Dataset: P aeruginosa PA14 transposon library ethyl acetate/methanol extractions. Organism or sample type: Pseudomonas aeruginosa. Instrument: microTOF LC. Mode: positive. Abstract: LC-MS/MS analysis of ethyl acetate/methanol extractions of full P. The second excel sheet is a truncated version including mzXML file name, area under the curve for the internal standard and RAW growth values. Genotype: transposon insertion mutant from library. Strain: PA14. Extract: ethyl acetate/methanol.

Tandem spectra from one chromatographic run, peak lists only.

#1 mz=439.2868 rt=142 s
dominant, 33-100%: 326.2104	229.1543	211.1416	183.1476. intermediate, 8-33%: 327.2141	212.1425	197.1590	116.0714	86.0956	70.0619.

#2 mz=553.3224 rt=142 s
dominant, 33-100%: 229.1540	212.1040. intermediate, 8-33%: 440.2481	326.1827	325.1860	309.1454	244.1287	211.1399	184.1073	183.1529.

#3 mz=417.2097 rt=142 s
dominant, 33-100%: 155.0814	127.0854. intermediate, 8-33%: 217.1397	120.0796. minor, 0-8%: 302.1499	244.1673	229.1445	117.0678	116.0717	70.0685.

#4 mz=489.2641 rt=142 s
dominant, 33-100%: 279.1372	233.1272	211.1435	183.1465. intermediate, 8-33%: 376.1813	374.2067	263.1419	217.1337	136.0754	120.0801.

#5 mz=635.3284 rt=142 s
dominant, 33-100%: 314.1695	217.1205. intermediate, 8-33%: 315.1758	310.1389	245.1267	244.1614	183.1497. minor, 0-8%: 360.1920	306.1444	229.1525.

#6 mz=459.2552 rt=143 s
dominant, 33-100%: 360.1936	263.1377	169.1342. intermediate, 8-33%: 358.1917	264.1445	233.0712	229.1553	215.1356	201.1180	197.1256.

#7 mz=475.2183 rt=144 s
dominant, 33-100%: 229.1551. intermediate, 8-33%: 219.0818	171.0793. minor, 0-8%: 407.6516	339.1191	230.1567	172.0809	169.0708	165.0962	136.0795.

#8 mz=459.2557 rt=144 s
dominant, 33-100%: 360.1924	263.1411. intermediate, 8-33%: 361.1914	348.1819	264.1318	198.1300	197.1304	169.1333	98.0548	86.0919.

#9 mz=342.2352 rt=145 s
dominant, 33-100%: 229.1522. intermediate, 8-33%: 323.1598	231.1293	230.1595	211.1622	197.1326	183.1461	153.0633	140.1425	86.0946.

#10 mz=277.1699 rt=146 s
dominant, 33-100%: 212.1051	195.0755	183.1493	167.0830	125.0701	86.0947	70.0636. intermediate, 8-33%: 264.1397	229.1526	139.0849.

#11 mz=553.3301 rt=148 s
dominant, 33-100%: 326.1982	229.1558	212.1002	211.1434. intermediate, 8-33%: 344.1823	343.2034	309.1436	244.1294	230.1530	183.1482.

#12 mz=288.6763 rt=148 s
dominant, 33-100%: 223.1564	178.1331	110.0726. intermediate, 8-33%: 251.1545	206.1369	180.0816	166.0556	116.0733	109.0447	82.0595.

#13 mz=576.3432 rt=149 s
dominant, 33-100%: 251.1503	223.1530	211.1415	183.1477. intermediate, 8-33%: 327.2193	326.2187	252.1593	179.1334	178.1319	110.0721.

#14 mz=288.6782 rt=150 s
dominant, 33-100%: 223.1543	178.1335	110.0712. intermediate, 8-33%: 252.1599	251.1443	224.1568	120.0739	116.0699	111.0805. minor, 0-8%: 104.0513.

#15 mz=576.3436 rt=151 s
dominant, 33-100%: 326.2080	251.1499	229.1546	223.1533	211.1458	183.1505. intermediate, 8-33%: 319.0897	252.1500	212.1483	178.1344.

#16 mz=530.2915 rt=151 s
dominant, 33-100%: 383.2300	229.1532	155.0806. intermediate, 8-33%: 302.1536	284.1289	269.1479	245.1288	230.1575	127.0847	120.0789.

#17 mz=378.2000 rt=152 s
dominant, 33-100%: 309.1440	229.1507	212.1018	201.1235	175.0744	167.0825	120.0802	86.0920. intermediate, 8-33%: 203.0620	184.1120.

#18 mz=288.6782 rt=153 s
dominant, 33-100%: 223.1542	178.1330	110.0710. intermediate, 8-33%: 251.1512	179.1362	116.0675	111.0710	86.0919. minor, 0-8%: 207.1271	70.0635.

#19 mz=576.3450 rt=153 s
dominant, 33-100%: 326.2038	251.1491	223.1552	211.1430	183.1497	110.0712. intermediate, 8-33%: 327.2120	252.1535	224.1575	178.1328.

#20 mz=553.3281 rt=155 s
dominant, 33-100%: 326.2054	229.1571. intermediate, 8-33%: 327.2123	212.1030	201.1234	200.1405	183.1439. minor, 0-8%: 344.1930	211.1488	141.1035.

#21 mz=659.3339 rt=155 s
dominant, 33-100%: 344.1829	199.1048	169.0956. intermediate, 8-33%: 491.2514	345.1797	245.1232	229.1250	227.1022	217.1327	141.1021.

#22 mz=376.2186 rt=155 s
dominant, 33-100%: 229.1560	120.0778. intermediate, 8-33%: 263.1337	245.1270	230.1540	217.1331	183.1448	121.0862	110.0657	70.0632.

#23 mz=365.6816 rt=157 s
dominant, 33-100%: 244.1659	217.1303	167.0812	147.1132. intermediate, 8-33%: 226.1675	168.0869	130.0796	120.0827	104.0514	70.0610.

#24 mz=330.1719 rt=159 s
dominant, 33-100%: 298.1519	270.1603	217.1316	183.1103	169.0973. intermediate, 8-33%: 199.1149	152.0970	141.1008	120.0792	70.0635.

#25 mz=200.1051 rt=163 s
dominant, 33-100%: 200.1059	184.0735	159.0663. intermediate, 8-33%: 185.0811	173.0831	172.0730	158.0578	156.0840. minor, 0-8%: 186.0930	157.0823.

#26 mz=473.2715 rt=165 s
dominant, 33-100%: 229.1533	217.1326. intermediate, 8-33%: 245.1226	230.1575. minor, 0-8%: 397.1414	384.1904	376.2404	342.7795	247.0445	70.0635.

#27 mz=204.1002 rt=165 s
dominant, 33-100%: 159.0677. intermediate, 8-33%: 204.1014	202.1231	175.0557	172.0754	162.0554	160.0690	158.0557	131.0671	86.0919.

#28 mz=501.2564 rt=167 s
dominant, 33-100%: 230.1111	155.0813. intermediate, 8-33%: 337.2206	261.1237	252.1365	245.1286	233.1255	217.1334	213.0843	183.1487.

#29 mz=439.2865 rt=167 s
dominant, 33-100%: 326.2059	229.1537	183.1469. intermediate, 8-33%: 327.2156	211.1371	116.0702	70.0649. minor, 0-8%: 217.1321	195.1161	129.1003.

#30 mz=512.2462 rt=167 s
dominant, 33-100%: 217.1322	136.0757. intermediate, 8-33%: 502.2752	359.2039	284.1381	261.1278	233.1282	230.1156	137.0778	120.0795.

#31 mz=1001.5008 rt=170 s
dominant, 33-100%: 1001.5107	594.3255	365.2212	337.2263	261.1249	230.1141. intermediate, 8-33%: 595.3225	338.2245	233.1331	217.1310.

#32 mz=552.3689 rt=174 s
dominant, 33-100%: 229.1553	211.1424. intermediate, 8-33%: 333.1937	271.0756	245.1245	230.1585	213.1194	212.1436	183.1498	151.9926.

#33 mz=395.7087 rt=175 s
dominant, 33-100%: 261.1210	245.1323	233.1277	217.1345. intermediate, 8-33%: 302.1458	257.1345	229.1509	155.0879	148.0734	136.0737.

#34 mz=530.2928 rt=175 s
dominant, 33-100%: 229.1536. intermediate, 8-33%: 358.1360	230.1586	155.0829	127.0924. minor, 0-8%: 376.2236	315.1207	257.1341	244.1503	213.0798.

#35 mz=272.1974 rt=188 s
dominant, 33-100%: 270.1861	159.0662. intermediate, 8-33%: 203.0534	199.0586	185.0810	174.0911	173.0856	172.0808	162.9165	160.0734.

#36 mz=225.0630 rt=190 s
dominant, 33-100%: 180.0650	179.0594. intermediate, 8-33%: 208.0623	207.0540	197.0698	178.0314	152.0517	150.0331. minor, 0-8%: 170.0549	154.0636.

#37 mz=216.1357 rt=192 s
dominant, 33-100%: 216.1373	159.0678. intermediate, 8-33%: 173.0847	160.0735. minor, 0-8%: 175.0686	172.0755	158.0634	146.0480	130.0623	116.0561.

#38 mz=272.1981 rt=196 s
dominant, 33-100%: 272.2009	270.1876	159.0645. intermediate, 8-33%: 200.1028	197.0668	185.0798	184.0760	173.0778	172.0709	145.0482.

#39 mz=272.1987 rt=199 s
dominant, 33-100%: 272.1991	270.1855	159.0674. intermediate, 8-33%: 186.0887	184.0760	175.0533	172.0702	160.0731	84.9541. minor, 0-8%: 146.0465.

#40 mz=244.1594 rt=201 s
dominant, 33-100%: 173.0778	159.0691. intermediate, 8-33%: 242.1631	212.1075	186.0815	185.0846	184.0718	176.0666	175.0600	162.0550.

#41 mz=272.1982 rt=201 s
dominant, 33-100%: 272.1977	270.1832	184.0724	172.0757	159.0682. intermediate, 8-33%: 200.1118	186.0797	175.0616	173.0778	168.0860.

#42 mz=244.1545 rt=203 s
dominant, 33-100%: 172.0746	159.0663	158.0607. intermediate, 8-33%: 212.1093	198.0897	186.0893	183.0706	176.0704	173.0775	146.0585.

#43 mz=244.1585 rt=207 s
dominant, 33-100%: 184.0745	172.0711	159.0659. intermediate, 8-33%: 212.1077	200.0655	186.0573	173.0774	160.0732	145.0473	144.0446.

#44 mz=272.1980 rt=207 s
dominant, 33-100%: 272.2013	159.0685. intermediate, 8-33%: 270.1884	198.0907	185.0829	184.0728	175.0621	173.0858	172.0743	160.0752.

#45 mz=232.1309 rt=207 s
dominant, 33-100%: 175.0634	147.0674. intermediate, 8-33%: 189.0731	188.0697	176.0657	170.9540	163.0587	146.0560. minor, 0-8%: 230.1584	149.0757.

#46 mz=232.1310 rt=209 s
dominant, 33-100%: 232.1313	175.0630. intermediate, 8-33%: 230.1556	159.0606	147.0646	146.0617. minor, 0-8%: 188.0675	176.0685	130.0623	119.0722.

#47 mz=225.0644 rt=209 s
dominant, 33-100%: 207.0531	180.0654	179.0606. intermediate, 8-33%: 225.0635	212.0594. minor, 0-8%: 208.0564	184.0727	180.8440	153.0544	152.0497.

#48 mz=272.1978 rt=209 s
dominant, 33-100%: 272.2015	270.1883	184.0718	159.0668. intermediate, 8-33%: 185.0805	174.0936	173.0761	172.0742	160.0733. minor, 0-8%: 175.0686.

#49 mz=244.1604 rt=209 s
dominant, 33-100%: 159.0667. intermediate, 8-33%: 242.1505	186.0637	185.0883	184.0714	175.0595	172.0725	161.0751	160.0659	130.0606.

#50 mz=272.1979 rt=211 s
dominant, 33-100%: 272.2005	159.0663. intermediate, 8-33%: 270.1897	186.0900	185.0792	184.0730	173.0804	172.0751. minor, 0-8%: 192.9373	160.0701.

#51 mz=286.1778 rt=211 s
dominant, 33-100%: 286.1809	284.1936	270.1881	198.0892	186.0641	184.0732	175.0639	162.0554	159.0676	158.0557.

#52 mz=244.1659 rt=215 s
dominant, 33-100%: 244.1677	159.0676. intermediate, 8-33%: 186.0881	184.0724	175.0648	173.0796	160.0689	146.0584. minor, 0-8%: 242.1548	130.0650.

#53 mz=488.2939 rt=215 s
dominant, 33-100%: 488.2898	470.2850. intermediate, 8-33%: 471.2669	414.2798	413.2685	261.1045	260.1606	255.1750	245.1742	128.0736.

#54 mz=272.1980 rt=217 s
dominant, 33-100%: 272.2011. intermediate, 8-33%: 270.1852	185.0813	184.0756	172.0746	160.0744	159.0675. minor, 0-8%: 224.0616	186.0930	174.0702.

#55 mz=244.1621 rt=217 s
dominant, 33-100%: 159.0659. intermediate, 8-33%: 242.1578	186.0545	185.0858	184.0727	175.0602	173.0774	172.0753	160.0695	146.0569.

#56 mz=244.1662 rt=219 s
dominant, 33-100%: 244.1692	172.0748	159.0669. intermediate, 8-33%: 242.1514	186.0927	184.0680	175.0604	162.0537	160.0685. minor, 0-8%: 185.0844.

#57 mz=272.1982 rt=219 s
dominant, 33-100%: 272.2020	270.1860	184.0741	159.0666. intermediate, 8-33%: 185.0827	173.0773	172.0745	168.0809	160.0698. minor, 0-8%: 186.0878.

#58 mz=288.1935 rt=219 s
dominant, 33-100%: 288.1976	198.0890	184.0717	175.0633	159.0691. intermediate, 8-33%: 286.1790	270.1829	173.0805	172.0776	160.0737.

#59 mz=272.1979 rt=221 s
dominant, 33-100%: 272.2003	270.1867	159.0670. intermediate, 8-33%: 185.0807	184.0760	172.0745. minor, 0-8%: 199.0978	188.0722	186.0894	160.0674.

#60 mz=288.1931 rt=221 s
dominant, 33-100%: 288.1947	270.1852	159.0694. intermediate, 8-33%: 286.1843	271.1912	198.0931	186.0880	184.0695	175.0641	172.0749.
